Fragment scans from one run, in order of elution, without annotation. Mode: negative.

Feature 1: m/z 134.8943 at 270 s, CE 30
134.8943 100
134.8674 3
134.9214 1

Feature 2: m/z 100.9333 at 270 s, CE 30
100.9334 100
73.0294 2

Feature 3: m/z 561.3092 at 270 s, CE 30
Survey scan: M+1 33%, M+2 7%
561.3084 100
62.3688 4

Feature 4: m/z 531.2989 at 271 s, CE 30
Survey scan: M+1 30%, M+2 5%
531.2968 100
59.0342 4
298.1146 1

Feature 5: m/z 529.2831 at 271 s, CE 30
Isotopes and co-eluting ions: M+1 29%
529.2824 100
297.1178 4
96.9598 1

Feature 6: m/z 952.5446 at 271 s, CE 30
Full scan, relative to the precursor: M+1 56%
487.2350 100
488.2386 5

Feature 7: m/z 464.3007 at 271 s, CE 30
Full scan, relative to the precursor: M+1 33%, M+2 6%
464.2997 100
74.0247 3

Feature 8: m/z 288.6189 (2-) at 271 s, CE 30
288.6187 100
96.9599 2
480.2778 2
481.2831 1

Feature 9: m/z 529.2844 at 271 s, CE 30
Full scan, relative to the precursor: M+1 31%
529.2828 100
297.1179 9
96.9600 1
296.1101 1

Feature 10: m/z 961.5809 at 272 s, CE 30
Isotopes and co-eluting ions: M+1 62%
496.2721 100
497.2754 7

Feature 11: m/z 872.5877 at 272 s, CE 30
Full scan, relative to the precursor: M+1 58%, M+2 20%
464.3002 100
465.3047 7

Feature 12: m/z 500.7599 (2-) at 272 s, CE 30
296.6161 100
297.1178 25

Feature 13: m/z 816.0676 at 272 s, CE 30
407.2784 100
408.2821 17

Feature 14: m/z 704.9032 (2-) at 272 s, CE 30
296.6161 100
297.1175 22

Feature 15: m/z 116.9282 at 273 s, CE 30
116.9283 100
99.9257 2
73.0293 1

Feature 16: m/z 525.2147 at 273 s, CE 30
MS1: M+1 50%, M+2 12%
152.9955 100
116.9283 69
437.2664 28
438.2695 18
78.9590 14
153.9993 5
171.0053 4
96.9600 3

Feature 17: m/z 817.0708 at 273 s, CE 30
408.2821 100
407.2789 99
409.2852 11

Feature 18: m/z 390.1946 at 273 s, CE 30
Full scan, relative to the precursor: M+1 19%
390.1942 100
124.0070 2

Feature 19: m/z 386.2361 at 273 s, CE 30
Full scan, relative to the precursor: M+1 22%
386.2355 100
79.9573 1

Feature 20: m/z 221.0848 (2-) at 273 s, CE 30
221.0848 100
96.9599 43
345.2095 27
346.2124 5

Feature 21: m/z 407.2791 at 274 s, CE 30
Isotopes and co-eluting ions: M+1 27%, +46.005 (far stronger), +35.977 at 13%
407.2782 100
405.2637 1

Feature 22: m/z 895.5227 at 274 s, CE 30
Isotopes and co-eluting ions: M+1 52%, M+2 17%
487.2348 100
488.2383 4

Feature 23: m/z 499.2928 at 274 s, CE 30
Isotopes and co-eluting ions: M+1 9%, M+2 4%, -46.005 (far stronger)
499.2893 100
297.1182 1
96.9601 1

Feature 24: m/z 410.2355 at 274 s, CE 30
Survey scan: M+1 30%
410.2336 100
124.0069 1
112.9369 1

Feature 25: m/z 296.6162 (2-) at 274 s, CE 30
296.6160 100
96.9599 3
496.2730 3
497.2749 1

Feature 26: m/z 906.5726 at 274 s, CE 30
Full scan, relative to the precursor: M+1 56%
498.2870 100
497.2761 9
499.2911 8
496.2725 6

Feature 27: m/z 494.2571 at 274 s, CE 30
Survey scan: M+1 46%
494.2550 100
54.9184 4
289.1205 2
290.1204 1
464.3001 1

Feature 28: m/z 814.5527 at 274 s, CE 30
407.2780 100
405.2629 15
406.2671 7

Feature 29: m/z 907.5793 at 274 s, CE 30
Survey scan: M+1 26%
498.2875 100
499.2906 65
500.2890 6
297.1184 3

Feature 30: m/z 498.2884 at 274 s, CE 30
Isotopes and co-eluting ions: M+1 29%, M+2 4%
498.2865 100
498.4784 1
498.0940 1
498.4399 1
497.2761 1

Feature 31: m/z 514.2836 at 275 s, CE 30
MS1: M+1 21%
514.2824 100
513.2837 1
514.4830 1
514.0801 1
514.4432 1

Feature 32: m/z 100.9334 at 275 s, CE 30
100.9334 100
73.0295 1

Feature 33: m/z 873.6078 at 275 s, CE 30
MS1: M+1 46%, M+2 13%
465.3194 100
466.3237 6

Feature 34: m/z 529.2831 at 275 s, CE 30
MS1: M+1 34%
529.2818 100
96.9598 1
297.1185 1

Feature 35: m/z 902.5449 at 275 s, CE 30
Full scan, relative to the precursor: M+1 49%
498.2876 100
496.2721 25
493.3159 12
494.2557 10
499.2903 7
289.1204 5
497.2755 5
494.3230 4
435.3114 4
407.2780 3

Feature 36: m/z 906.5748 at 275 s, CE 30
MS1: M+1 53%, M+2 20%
498.2875 100
499.2908 5
497.2755 4

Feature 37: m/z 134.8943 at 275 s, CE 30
134.8943 100
117.9181 1

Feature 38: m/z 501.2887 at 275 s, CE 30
501.2903 100
297.1178 98

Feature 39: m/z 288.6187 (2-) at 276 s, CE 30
288.6187 100
96.9601 2
480.2793 2
481.2828 1

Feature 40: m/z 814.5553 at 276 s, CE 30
407.2777 100
405.2639 5
425.2897 4

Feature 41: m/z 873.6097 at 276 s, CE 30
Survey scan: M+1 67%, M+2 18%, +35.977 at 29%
465.3191 100
466.3228 6
407.2790 4

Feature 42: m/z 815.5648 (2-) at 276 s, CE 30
407.2787 100
425.2896 4
408.2824 3

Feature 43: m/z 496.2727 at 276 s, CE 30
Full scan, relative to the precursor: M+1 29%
496.2719 100
496.4629 1
496.0802 1
496.1199 1

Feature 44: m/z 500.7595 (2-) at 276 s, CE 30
296.6162 100
297.1179 23

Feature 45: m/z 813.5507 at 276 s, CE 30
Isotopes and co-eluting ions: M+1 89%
405.2630 100
407.2788 56
406.2669 5
404.2516 5
403.2482 4
425.2897 4
408.2824 3

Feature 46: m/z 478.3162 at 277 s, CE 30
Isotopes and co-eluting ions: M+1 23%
478.3159 100
88.0402 6

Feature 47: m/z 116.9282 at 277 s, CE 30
116.9283 100
99.9256 2
73.0295 1

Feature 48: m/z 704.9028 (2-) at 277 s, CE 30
296.6161 100
297.1178 20
295.6084 3

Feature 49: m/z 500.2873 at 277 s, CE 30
500.2892 100
297.1181 5
296.1101 2

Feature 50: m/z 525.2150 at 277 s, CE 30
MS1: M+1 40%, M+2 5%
152.9955 100
116.9283 72
437.2663 32
438.2693 18
78.9589 12
153.9991 5
171.0058 4

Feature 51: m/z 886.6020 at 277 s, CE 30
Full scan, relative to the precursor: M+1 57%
478.3159 100
479.3210 5

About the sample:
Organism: Mus musculus
Acquired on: Thermo Orbitrap Exploris 120
Preparation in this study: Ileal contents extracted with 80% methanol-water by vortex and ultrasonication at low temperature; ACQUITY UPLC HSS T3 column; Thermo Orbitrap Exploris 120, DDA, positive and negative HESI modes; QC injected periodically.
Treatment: saline control (gavage)
Time: 8 weeks
Material: ileal contents
Extract: 80% methanol-water
Dose: 0 mg/kg
Strain: C57BL/6J
Study: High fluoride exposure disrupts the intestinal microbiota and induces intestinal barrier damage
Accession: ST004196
